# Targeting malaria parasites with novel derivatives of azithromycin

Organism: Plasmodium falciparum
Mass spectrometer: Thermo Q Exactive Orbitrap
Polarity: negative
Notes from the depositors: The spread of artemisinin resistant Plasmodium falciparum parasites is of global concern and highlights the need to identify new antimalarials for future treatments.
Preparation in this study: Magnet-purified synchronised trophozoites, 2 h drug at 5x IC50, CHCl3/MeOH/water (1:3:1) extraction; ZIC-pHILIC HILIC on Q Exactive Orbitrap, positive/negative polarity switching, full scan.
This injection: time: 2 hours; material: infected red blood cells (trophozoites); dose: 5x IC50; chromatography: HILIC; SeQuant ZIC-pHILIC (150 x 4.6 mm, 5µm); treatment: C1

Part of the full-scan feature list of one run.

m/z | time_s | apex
254.913 | 967 | 2.1e5
176.923 | 968 | 2.0e5
97.974 | 968 | 1.4e5
1114.694 | 968 | 1.3e5
332.878 | 969 | 2.9e5
899.763 | 969 | 2.1e5
394.059 | 969 | 1.1e5
771.779 | 969 | 2.4e5
1016.717 | 969 | 1.9e5
738.982 | 969 | 1.7e5
446.056 | 970 | 2.8e5
543.030 | 970 | 2.6e5
219.062 | 970 | 1.3e5
397.130 | 970 | 1.2e5
641.007 | 971 | 1.7e5
134.047 | 972 | 1.2e5
763.788 | 972 | 1.0e5
152.927 | 972 | 8.4e4
178.915 | 972 | 8.1e4
772.775 | 972 | 7.3e4
714.804 | 972 | 7.3e4
684.790 | 972 | 3.8e4
406.034 | 972 | 3.7e4
692.779 | 973 | 1.5e5
103.004 | 973 | 1.3e5
839.744 | 973 | 1.3e5
447.058 | 973 | 8.1e4
281.249 | 973 | 6.7e4
432.858 | 973 | 6.6e4
821.766 | 973 | 6.5e4
761.743 | 973 | 6.2e4
858.720 | 974 | 2.8e5
869.754 | 974 | 2.1e5
956.698 | 974 | 1.8e5
741.767 | 974 | 1.7e5
196.895 | 974 | 1.7e5
888.732 | 974 | 1.3e5
809.732 | 974 | 1.3e5
1054.673 | 974 | 1.2e5
723.788 | 974 | 1.0e5
1005.682 | 974 | 9.5e4
967.726 | 974 | 8.7e4
101.024 | 974 | 8.3e4
635.801 | 974 | 7.3e4
136.924 | 974 | 7.1e4
1035.693 | 974 | 7.1e4
929.731 | 974 | 6.4e4
473.190 | 974 | 3.7e4
194.976 | 975 | 1.4e5
790.756 | 975 | 1.4e5
744.769 | 975 | 1.2e5
664.766 | 975 | 9.6e4
112.986 | 975 | 9.2e4
986.706 | 975 | 8.2e4
198.925 | 975 | 6.6e4
812.778 | 975 | 6.1e4
1073.647 | 975 | 5.7e4
940.722 | 975 | 5.5e4
96.957 | 976 | 1.3e5
733.778 | 976 | 9.0e4
170.997 | 976 | 6.9e4
474.185 | 976 | 6.6e4
594.801 | 976 | 6.4e4
712.756 | 976 | 5.8e4
242.991 | 976 | 5.7e4
96.982 | 977 | 2.4e5
643.789 | 977 | 1.4e5
907.707 | 977 | 7.3e4
483.010 | 977 | 4.3e4
548.815 | 978 | 1.6e5
896.677 | 978 | 1.5e5
540.207 | 978 | 1.0e5
762.742 | 978 | 8.0e4
605.790 | 978 | 6.3e4
117.020 | 978 | 5.1e4
1092.623 | 978 | 4.6e4
711.757 | 979 | 1.2e5
782.722 | 979 | 9.0e4
703.766 | 979 | 6.9e4
842.745 | 979 | 6.5e4
556.802 | 979 | 3.7e4
358.102 | 980 | 1.5e5
613.778 | 980 | 9.5e4
994.653 | 980 | 8.9e4
654.779 | 980 | 7.5e4
779.724 | 980 | 7.5e4
330.107 | 980 | 5.9e4
704.759 | 980 | 3.6e4
798.700 | 981 | 2.4e5
836.656 | 981 | 1.3e5
934.633 | 981 | 8.1e4
828.711 | 981 | 6.8e4
877.701 | 981 | 5.1e4
484.987 | 981 | 4.9e4
945.663 | 981 | 3.9e4
1032.610 | 981 | 3.9e4
191.020 | 981 | 3.7e4
387.010 | 982 | 2.2e5
95.986 | 982 | 1.7e5
500.236 | 982 | 1.3e5
